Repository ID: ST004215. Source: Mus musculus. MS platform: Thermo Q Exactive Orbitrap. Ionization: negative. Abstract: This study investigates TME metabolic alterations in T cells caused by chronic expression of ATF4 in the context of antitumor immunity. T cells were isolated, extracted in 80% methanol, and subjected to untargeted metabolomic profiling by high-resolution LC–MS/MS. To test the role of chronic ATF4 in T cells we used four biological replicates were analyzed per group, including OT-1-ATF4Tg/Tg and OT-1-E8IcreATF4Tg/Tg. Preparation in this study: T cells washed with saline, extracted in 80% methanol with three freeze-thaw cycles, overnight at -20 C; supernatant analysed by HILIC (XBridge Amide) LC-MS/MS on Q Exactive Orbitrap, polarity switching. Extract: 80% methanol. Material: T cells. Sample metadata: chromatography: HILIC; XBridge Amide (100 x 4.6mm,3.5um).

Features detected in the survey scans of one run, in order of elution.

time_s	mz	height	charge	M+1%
397	279.0388	5.0e4	-	-
397	386.4804	3.4e4	-	-
397	144.8786	3.1e4	-	-
399	218.9025	3.0e4	-	-
399	195.0774	2.9e4	-	-
401	481.9879	4.6e4	-	-
401	304.9779	4.1e4	-	-
401	468.9806	3.2e4	-	-
403	166.0640	2.1e5	-	-
403	127.0169	1.3e5	-	-
403	496.9930	1.1e5	-	-
403	836.0131	6.7e4	-	-
403	185.0222	5.9e4	-	-
403	129.0138	5.6e4	-	-
403	588.6594	4.6e4	-	-
403	479.9914	3.8e4	-	-
403	499.3227	3.3e4	-	-
403	126.9360	2.7e4	-	-
404	464.9864	2.7e5	-	-
404	409.9862	2.6e5	-	-
404	357.9814	2.5e5	-	-
404	305.9766	1.8e5	-	-
404	407.9892	1.7e5	-	-
404	500.3214	1.5e5	-	-
404	488.4922	1.4e5	-	-
404	381.4877	1.1e5	-	-
404	838.0125	1.0e5	1	54
404	516.6572	9.0e4	-	-
404	553.9913	6.4e4	-	-
404	513.9956	6.1e4	-	-
404	597.4951	5.4e4	-	-
404	518.6551	5.3e4	-	-
404	184.0205	5.1e4	-	-
404	785.6740	4.5e4	-	-
404	836.6824	4.4e4	3	126
404	329.9814	4.3e4	-	-
404	463.6547	4.3e4	-	-
404	596.4965	4.2e4	-	-
404	464.3191	4.1e4	-	-
404	146.8757	4.0e4	-	-
404	570.9925	3.8e4	-	-
404	677.0029	2.9e4	-	-
406	355.9844	4.2e5	-	-
406	110.9168	1.5e5	-	-
406	384.4831	1.1e5	-	-
406	302.9810	1.0e5	-	-
406	426.3221	8.6e4	-	-
406	352.9891	7.8e4	-	-
406	168.0611	7.5e4	-	-
406	409.3202	7.1e4	-	-
406	501.6524	6.4e4	-	-
406	458.9953	6.0e4	-	-
406	385.4812	6.0e4	-	-
406	697.3331	5.5e4	-	-
406	480.6570	4.7e4	-	-
406	544.4901	4.6e4	-	-
406	405.9921	4.5e4	-	-
406	598.4939	4.1e4	-	-
406	413.9803	4.0e4	-	-
406	493.4848	4.0e4	-	-
406	295.0856	3.8e4	-	-
406	659.9986	3.8e4	-	-
406	783.6762	3.6e4	-	-
406	433.4914	3.5e4	-	-
406	319.2410	3.4e4	-	-
406	70.9479	3.1e4	-	-
406	179.0117	3.1e4	-	-
406	154.0455	2.9e4	-	-
406	209.0932	2.7e4	-	-
408	500.9868	1.3e5	-	-
408	426.9885	1.1e5	-	-
408	552.6582	7.5e4	-	-
408	481.3218	7.3e4	-	-
408	128.0510	7.3e4	-	-
408	196.0559	7.0e4	-	-
408	514.9936	7.0e4	3	93
408	302.0661	6.2e4	-	-
408	446.6527	5.9e4	-	-
408	412.9816	4.7e4	-	-
408	660.6638	4.7e4	-	-
408	692.6727	4.6e4	-	-
408	595.4980	3.7e4	-	-
408	141.9730	3.6e4	-	-
408	339.9472	3.5e4	-	-
408	692.0085	3.2e4	-	-
408	143.9700	3.1e4	-	-
409	299.9855	2.6e5	-	-
409	184.0382	2.3e5	-	-
409	353.9872	1.9e5	-	-
409	332.4781	1.5e5	-	-
409	127.0168	1.4e5	-	-
409	436.4876	1.4e5	-	-
409	178.9497	1.1e5	-	-
409	695.3359	1.1e5	-	-
409	434.4907	8.6e4	-	-
409	263.1166	8.0e4	-	-
409	380.4893	6.9e4	-	-
409	176.9526	6.9e4	-	-
409	326.4874	6.6e4	-	-
409	291.2095	6.5e4	-	-
409	519.9864	5.9e4	-	-
409	216.9053	5.4e4	-	-
409	255.1350	5.4e4	-	-
409	215.0327	5.0e4	-	-
409	765.3433	4.7e4	-	-
409	275.4806	4.1e4	-	-
409	766.0100	4.0e4	-	-
409	231.9527	3.6e4	-	-
409	223.0854	3.5e4	-	-
409	587.9948	3.5e4	-	-
409	196.9732	3.0e4	-	-
409	569.9944	3.0e4	-	-
409	263.0615	2.7e4	-	-
411	462.9893	4.1e5	-	-
411	303.9796	3.9e5	-	-
411	128.0306	3.5e5	-	-
411	250.9763	3.3e5	-	-
411	246.9822	3.1e5	-	-
411	327.4858	2.8e5	-	-
411	463.9877	2.3e5	-	-
411	461.9907	2.1e5	-	-
411	194.0589	2.1e5	-	-
411	127.9435	2.1e5	-	-
411	515.9919	1.8e5	1	46
411	498.3241	1.8e5	-	-
411	408.9873	1.8e5	-	-
411	383.4845	1.7e5	-	-
411	489.4904	1.7e5	-	-
411	382.4859	1.6e5	-	-
411	490.4890	1.5e5	-	-
411	358.9802	1.5e5	-	-
411	491.4877	1.4e5	-	-
411	435.4890	1.3e5	-	-
411	411.9835	1.3e5	-	-
411	428.3196	1.3e5	-	-
411	437.4860	1.2e5	-	-
411	410.9845	1.2e5	-	-
411	694.6703	1.1e5	-	-
411	427.6538	1.1e5	-	-
411	438.4849	1.0e5	-	-
411	517.3239	8.8e4	-	-
411	444.6557	8.2e4	-	-
411	551.9921	7.8e4	-	-
411	445.9871	7.6e4	-	-
411	445.3210	7.4e4	-	-
411	492.4862	7.3e4	-	-
411	178.0278	7.2e4	-	-
411	359.9782	7.2e4	-	-
411	784.3410	7.1e4	-	-
411	696.6671	6.9e4	-	-
411	693.3406	6.6e4	-	-
411	496.3271	6.4e4	-	-
411	487.4938	6.4e4	-	-
411	128.0252	6.2e4	-	-
411	553.3232	5.5e4	-	-
411	410.6516	5.5e4	-	-
411	300.9840	5.2e4	-	-
411	210.0716	5.0e4	-	-
411	542.4930	4.9e4	-	-
411	235.0490	4.8e4	-	-
411	550.6609	4.2e4	-	-
411	201.9674	3.2e4	-	-
411	514.6606	3.2e4	-	-
413	331.4798	3.1e5	-	-
413	199.9702	2.8e5	-	-
413	91.9669	2.6e5	-	-
413	498.9900	2.5e5	-	-
413	460.9922	2.1e5	-	-
413	163.0401	2.1e5	-	-
413	497.6588	1.9e5	1	20
413	128.0741	1.8e5	-	-
413	252.9732	1.4e5	-	-
413	465.9847	1.2e5	-	-
413	146.9670	1.1e5	-	-
413	263.0804	8.3e4	-	-
413	133.0142	8.0e4	-	-
413	152.0119	7.8e4	-	-
413	277.0959	7.6e4	-	-
413	180.0433	6.8e4	-	-
413	838.6792	6.1e4	-	-
413	428.9854	5.9e4	-	-
413	180.9467	5.8e4	-	-
413	766.6744	5.4e4	-	-
413	785.0089	5.0e4	-	-
413	152.0485	5.0e4	-	-
413	783.0109	4.8e4	-	-
413	128.0107	4.8e4	-	-
413	839.3439	4.7e4	-	-
413	276.4796	4.6e4	-	-
413	202.0454	4.3e4	-	-
413	307.9737	4.1e4	-	-
413	659.3334	3.9e4	-	-
413	202.1084	3.7e4	-	-
413	229.9556	2.6e4	-	-
414	128.0309	3.9e5	-	-
414	167.0482	1.7e5	-	-
414	127.9956	1.4e5	-	-
414	208.0746	1.2e5	-	-
414	696.0016	1.2e5	-	-
414	110.9854	8.7e4	-	-
